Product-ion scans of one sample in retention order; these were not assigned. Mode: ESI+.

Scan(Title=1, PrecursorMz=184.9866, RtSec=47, peak_list=[(99.9706,63),(101.9465,100),(107.0598,57),(115.9665,90),(116.9715,53),(141.9571,61),(143.9648,65),(143.9929,91),(144.9719,66),(160.9773,64),(161.9747,59),(178.9944,55),(180.0199,53),(181.9725,60)])

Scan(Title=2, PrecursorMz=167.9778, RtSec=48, peak_list=[(98.9555,34),(105.9770,29),(116.9663,53),(121.9752,29),(125.9877,40),(138.9786,35),(139.9848,42),(141.9807,31),(144.9619,59),(144.9957,87),(149.9665,73),(162.0072,52),(164.9927,29),(167.9784,100)])

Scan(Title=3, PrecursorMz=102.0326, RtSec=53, peak_list=[(79.0166,100),(82.0580,1),(84.9581,13),(88.0229,93),(91.0275,30),(97.0284,31),(100.0222,12),(100.0381,24)])

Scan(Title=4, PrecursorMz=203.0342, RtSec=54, peak_list=[(84.9560,58),(97.9886,51),(101.0550,60),(105.9558,52),(128.9922,74),(143.9752,53),(143.9987,64),(144.9933,60),(162.0070,100),(178.9995,47),(180.0155,48),(192.0503,93),(200.0225,38),(203.0340,41)])

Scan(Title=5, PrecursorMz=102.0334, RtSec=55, peak_list=[(79.0178,70),(84.9578,58),(88.0253,100),(88.9305,41),(97.0264,75)])

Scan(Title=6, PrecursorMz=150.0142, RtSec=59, peak_list=[(84.9560,42),(89.9440,55),(110.0072,42),(116.9727,57),(128.0254,34),(132.0019,52),(139.9812,57),(150.0142,100)])

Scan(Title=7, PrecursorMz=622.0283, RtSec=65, peak_list=[(121.0588,15),(136.0709,12),(165.0001,13),(192.2458,12),(247.9330,13),(268.9241,28),(329.9561,13),(331.7897,13),(353.9453,13),(373.9548,14),(424.7982,13),(456.0064,16),(529.3799,14),(622.0285,100)])

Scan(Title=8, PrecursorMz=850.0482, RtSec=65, peak_list=[(191.9675,52),(245.9429,42),(293.9362,42),(296.9777,46),(299.9384,44),(319.9358,67),(563.9889,53),(630.4544,47),(636.0880,45),(654.3031,43),(681.1503,45),(746.7565,58),(808.0036,89),(850.0394,100)])

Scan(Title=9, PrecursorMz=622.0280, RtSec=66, peak_list=[(163.9445,12),(212.9135,12),(227.9900,14),(265.9492,12),(285.9604,14),(289.9459,13),(290.9884,14),(414.9883,14),(439.3239,17),(455.9999,11),(465.1244,13),(511.9735,11),(540.0010,11),(622.0283,100)])

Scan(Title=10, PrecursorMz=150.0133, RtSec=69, peak_list=[(89.0578,52),(89.9380,32),(90.9762,34),(102.9705,53),(103.9817,4),(104.0081,36),(110.0048,16),(114.9832,52),(128.0192,52),(130.0486,43),(131.9761,42),(132.0073,100),(133.0633,39),(150.0129,57)])

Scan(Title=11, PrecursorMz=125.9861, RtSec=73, peak_list=[(84.9355,37),(84.9580,100),(84.9978,14),(99.0045,30),(102.9703,40),(106.9585,43),(108.9852,34),(110.9785,45),(115.0385,53),(120.9819,29),(122.0405,43),(125.9837,41)])

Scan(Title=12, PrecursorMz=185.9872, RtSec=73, peak_list=[(84.9630,47),(125.9858,47),(126.9518,63),(128.0159,43),(128.9489,40),(143.9580,39),(143.9953,100),(161.9745,44),(162.0049,48),(163.1152,45),(163.9618,56),(180.0221,42),(181.1305,49),(182.9761,59)])

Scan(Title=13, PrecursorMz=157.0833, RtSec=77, peak_list=[(84.9594,45),(95.9737,41),(97.9688,40),(106.9885,45),(108.9875,47),(111.9695,56),(125.0017,41),(139.9799,41),(153.0010,43),(157.0858,100)])

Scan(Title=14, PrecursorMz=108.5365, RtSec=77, peak_list=[(87.0096,89),(88.0233,73),(94.0262,30),(96.0088,69),(97.0324,16),(98.0141,100),(107.0143,87)])

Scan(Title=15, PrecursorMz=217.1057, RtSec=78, peak_list=[(97.9925,41),(115.9830,36),(125.9884,37),(131.9763,35),(159.9721,36),(174.0387,36),(174.9482,36),(176.9351,34),(185.9686,50),(188.9629,41),(191.0169,48),(194.9475,67),(200.9710,45),(217.1056,100)])

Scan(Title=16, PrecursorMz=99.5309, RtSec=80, peak_list=[(77.0139,21),(87.0040,35),(88.0221,83),(97.0298,100),(98.0180,49)])

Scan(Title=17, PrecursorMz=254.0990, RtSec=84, peak_list=[(103.0736,49),(107.0844,58),(172.0943,65),(172.9860,64),(175.0975,35),(191.1834,56),(196.9051,58),(211.9400,34),(212.0095,46),(214.0029,47),(233.0492,62),(235.9538,50),(239.1375,42),(254.0997,100)])

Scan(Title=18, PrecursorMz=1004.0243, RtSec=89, peak_list=[(239.9837,14),(614.7735,25),(622.0264,31),(654.7051,29),(830.1032,24),(846.6592,24),(863.7469,27),(869.2833,25),(871.0662,39),(943.9938,100),(944.9951,82),(946.0016,21),(961.9485,27),(1002.0193,15)])

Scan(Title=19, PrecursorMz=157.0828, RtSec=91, peak_list=[(106.9897,38),(111.0396,72),(116.9425,32),(139.0698,48),(139.9658,63),(141.9639,46),(157.0824,100)])

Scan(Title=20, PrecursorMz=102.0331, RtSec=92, peak_list=[(75.0067,4),(79.0160,100),(80.0141,15),(82.0887,9),(88.0218,94),(88.0663,2),(91.0276,13),(97.0281,42),(97.0755,2),(100.0312,23),(100.0978,4)])

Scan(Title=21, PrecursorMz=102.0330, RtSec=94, peak_list=[(79.0167,57),(79.0301,12),(84.9601,31),(87.9954,5),(88.0217,100),(88.1055,7),(89.0242,12),(91.0235,12),(92.0243,17),(95.0315,14),(97.0277,24),(98.0279,14),(100.0322,14),(100.1177,5)])

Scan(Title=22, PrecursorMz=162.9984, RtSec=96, peak_list=[(79.9500,26),(84.9595,32),(121.9727,23),(125.9862,21),(138.9830,27),(139.9843,100),(140.9022,38),(140.9824,23),(143.9941,29),(146.0243,18)])

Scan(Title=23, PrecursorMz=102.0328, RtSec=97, peak_list=[(79.0168,26),(79.0691,3),(88.0234,100),(91.0258,19),(97.0279,17),(100.0283,15),(102.0327,11)])

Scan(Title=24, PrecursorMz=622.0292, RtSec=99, peak_list=[(101.9485,17),(268.9182,16),(268.9833,17),(269.9461,25),(271.9260,16),(288.9407,17),(289.9453,19),(319.8369,16),(351.9683,27),(387.2787,27),(401.8228,17),(409.8049,26),(550.5298,25),(622.0275,100)])

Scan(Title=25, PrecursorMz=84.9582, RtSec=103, peak_list=[(79.0994,100)])

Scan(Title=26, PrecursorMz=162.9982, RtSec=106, peak_list=[(84.9623,32),(113.9646,22),(122.0146,16),(127.0934,27),(132.8206,41),(139.9822,100),(140.9803,21),(142.8229,7),(144.0018,37),(144.9765,30),(149.9670,26),(150.9840,24)])

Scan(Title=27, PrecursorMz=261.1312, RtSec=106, peak_list=[(81.0329,71),(144.0015,72),(144.9574,91),(148.9995,63),(164.0745,62),(188.0078,81),(197.0111,82),(203.0296,65),(220.0393,73),(221.0455,79),(227.9331,100),(237.0300,62),(244.9868,88),(253.0181,76)])

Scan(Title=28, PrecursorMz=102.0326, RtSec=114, peak_list=[(75.0084,11),(79.0158,100),(84.9581,17),(88.0224,76),(97.0290,68),(99.8930,5),(100.0337,43)])

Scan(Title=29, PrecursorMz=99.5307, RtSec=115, peak_list=[(79.0142,51),(88.0221,100),(97.0285,50)])

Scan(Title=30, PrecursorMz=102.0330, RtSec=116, peak_list=[(79.0180,28),(88.0225,100),(91.0276,26),(97.0281,32),(100.0385,9)])

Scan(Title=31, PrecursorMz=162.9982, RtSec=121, peak_list=[(81.9481,16),(84.9634,20),(97.9885,14),(98.9849,16),(115.9961,13),(117.9659,11),(121.9683,25),(138.9853,18),(139.9174,12),(139.9835,100),(140.9838,15),(149.9862,11),(157.9916,11),(163.0005,38)])

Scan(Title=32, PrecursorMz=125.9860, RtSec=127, peak_list=[(84.0402,37),(84.9581,100),(88.9547,64),(107.0061,39),(111.9969,56)])

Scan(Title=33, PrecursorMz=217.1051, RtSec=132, peak_list=[(131.9749,38),(141.9615,32),(151.9871,23),(154.9922,27),(158.0741,33),(159.0856,34),(159.9897,25),(166.1078,34),(176.9358,25),(189.0122,30),(195.9714,30),(199.9548,25),(215.0803,27),(217.1048,100)])

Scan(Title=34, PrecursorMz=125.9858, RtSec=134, peak_list=[(78.9806,47),(84.9597,100),(108.9316,5),(108.9918,65)])

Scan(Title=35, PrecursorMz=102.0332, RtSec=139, peak_list=[(79.0161,24),(84.9567,12),(88.0223,100),(88.0681,5),(92.9133,1),(97.0282,62)])

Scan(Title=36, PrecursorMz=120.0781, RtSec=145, peak_list=[(97.0277,100),(97.9886,39),(106.0356,34),(106.1154,4),(110.0780,35),(114.9664,34)])

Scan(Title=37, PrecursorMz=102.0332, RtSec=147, peak_list=[(79.0175,34),(84.9604,7),(87.9525,9),(87.9749,2),(88.0221,100),(90.9973,8),(91.0276,10),(97.0293,36),(100.0302,9)])

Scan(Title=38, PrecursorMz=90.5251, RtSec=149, peak_list=[(79.0167,63),(79.0832,2),(83.0282,5),(87.0024,14),(88.0243,100)])

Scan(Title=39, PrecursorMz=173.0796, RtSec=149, peak_list=[(84.9651,21),(114.0878,27),(126.9501,20),(129.1143,33),(131.9263,30),(132.0052,43),(149.9379,26),(150.0171,43),(153.0653,26),(154.9702,7),(173.0777,100)])

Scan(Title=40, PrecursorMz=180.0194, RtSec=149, peak_list=[(80.9417,78),(101.9886,100),(118.9421,58),(122.0564,53),(132.9582,64),(137.9866,85),(139.9852,47),(155.9892,86),(156.9839,74),(157.9719,47),(157.9969,88),(158.9781,66),(162.0107,64),(162.0916,52)])

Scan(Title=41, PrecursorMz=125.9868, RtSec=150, peak_list=[(84.9590,100),(102.0187,34)])

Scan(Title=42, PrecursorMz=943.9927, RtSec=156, peak_list=[(225.0873,50),(443.8904,39),(485.1800,54),(560.7075,50),(578.7255,42),(689.1071,41),(726.7037,35),(735.8598,58),(771.4935,36),(773.8146,41),(808.9929,42),(828.0591,36),(838.1763,51),(944.0020,100)])

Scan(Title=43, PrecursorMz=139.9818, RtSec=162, peak_list=[(78.0557,26),(82.0254,28),(95.0237,39),(98.9514,20),(116.9657,36),(116.9812,34),(118.0395,34),(139.9828,100)])

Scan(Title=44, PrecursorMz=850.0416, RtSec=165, peak_list=[(245.9363,28),(297.0801,28),(338.2010,28),(339.0827,30),(475.9484,40),(481.8088,35),(482.0227,28),(538.8629,38),(684.7657,35),(744.3832,31),(797.0704,28),(807.9966,100),(809.0030,28),(850.0458,88)])

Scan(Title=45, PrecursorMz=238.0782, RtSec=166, peak_list=[(85.1007,37),(133.0890,36),(142.0184,27),(169.0415,38),(175.9613,26),(176.9781,46),(180.0249,35),(185.9306,30),(196.9942,26),(199.1038,35),(203.1358,35),(207.8268,16),(231.9456,20),(238.0790,100)])

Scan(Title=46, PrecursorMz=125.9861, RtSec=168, peak_list=[(84.9592,100),(90.9460,42),(105.0327,39),(111.9907,50),(113.9645,27)])

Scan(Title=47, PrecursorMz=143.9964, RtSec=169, peak_list=[(83.0189,37),(84.9601,100),(86.0589,46),(102.9665,44),(109.0269,34),(116.9359,41),(116.9703,34),(122.0175,39),(124.0189,41),(125.9973,42),(127.0439,42),(127.0730,31),(134.9552,40),(143.9988,37)])

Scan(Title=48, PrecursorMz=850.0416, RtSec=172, peak_list=[(263.0963,26),(458.7093,32),(516.2139,44),(524.8549,30),(534.7440,34),(543.9694,33),(563.9684,33),(570.7642,26),(596.9977,52),(675.9847,33),(692.7582,40),(754.1015,35),(807.9974,100),(809.2961,39)])

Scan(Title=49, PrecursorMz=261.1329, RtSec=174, peak_list=[(86.1012,60),(101.9500,38),(162.0024,28),(200.0134,39),(200.9311,23),(201.0128,31),(201.0354,33),(203.0351,25),(218.9399,28),(222.0018,25),(238.0312,19),(242.1655,21),(246.9660,40),(261.1298,100)])

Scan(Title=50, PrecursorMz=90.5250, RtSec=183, peak_list=[(79.0154,33),(79.5222,16),(84.1478,2),(85.5194,22),(87.4869,2),(88.0224,100),(88.5239,47),(90.5218,45)])

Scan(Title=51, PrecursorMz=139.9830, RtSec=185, peak_list=[(82.0243,33),(93.0705,39),(98.9573,34),(113.9666,35),(116.9597,30),(117.0220,44),(119.0243,44),(120.9757,34),(122.0321,30),(126.9544,30),(139.9809,100)])

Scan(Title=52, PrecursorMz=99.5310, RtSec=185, peak_list=[(87.0042,31),(88.0246,65),(96.0032,26),(97.0071,23),(97.0303,100),(97.0639,5),(98.0300,31)])

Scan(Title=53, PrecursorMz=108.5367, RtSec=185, peak_list=[(90.9461,61),(97.0286,9),(97.5149,53),(97.6898,32),(98.5140,100)])

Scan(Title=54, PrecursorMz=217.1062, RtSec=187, peak_list=[(141.0938,23),(158.0808,16),(169.9921,30),(172.1009,14),(174.9056,18),(175.9986,20),(177.0155,18),(192.9442,19),(196.9638,14),(199.9945,24),(201.1292,22),(212.9560,20),(215.0865,14),(217.1083,100)])

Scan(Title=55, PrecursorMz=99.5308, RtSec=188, peak_list=[(88.0216,100),(96.0090,57),(97.0291,94)])

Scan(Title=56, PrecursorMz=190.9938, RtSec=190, peak_list=[(87.0432,18),(105.9734,17),(116.9641,16),(125.9878,18),(130.0853,23),(131.0827,17),(133.9882,17),(139.9809,16),(144.1042,16),(149.0846,17),(149.9695,28),(167.9474,16),(167.9789,100),(170.0491,24)])

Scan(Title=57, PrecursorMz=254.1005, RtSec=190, peak_list=[(99.0801,55),(172.0968,53),(173.1015,39),(194.0794,47),(197.0727,46),(212.0200,46),(213.0125,27),(213.8897,39),(219.1144,42),(236.1800,39),(237.1282,39),(239.1483,53),(252.1525,32),(254.0974,100)])

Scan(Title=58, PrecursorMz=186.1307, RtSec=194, peak_list=[(84.9597,36),(106.0173,40),(123.0888,26),(125.0732,25),(125.9843,25),(127.0915,36),(137.9539,33),(162.0052,25),(163.1149,100),(164.1205,26),(180.9388,29),(181.0110,30),(181.1267,88),(186.1273,26)])

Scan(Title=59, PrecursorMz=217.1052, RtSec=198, peak_list=[(112.9523,38),(121.0655,60),(129.9832,55),(130.9711,42),(140.9992,35),(156.9514,39),(158.0855,46),(158.9253,36),(175.9984,45),(176.9252,35),(176.9391,40),(193.0048,41),(194.9342,41),(217.1070,100)])

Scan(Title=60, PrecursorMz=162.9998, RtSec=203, peak_list=[(84.9633,51),(101.0331,65),(105.0369,55),(116.9685,52),(117.9662,50),(118.0105,52),(121.9680,67),(124.9753,71),(128.0479,61),(137.0563,75),(138.9833,65),(139.9837,100),(142.0305,52),(151.0678,86)])

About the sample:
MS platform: maXis
Method: C18 reversed-phase, positive mode, maXis
Run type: blank
Data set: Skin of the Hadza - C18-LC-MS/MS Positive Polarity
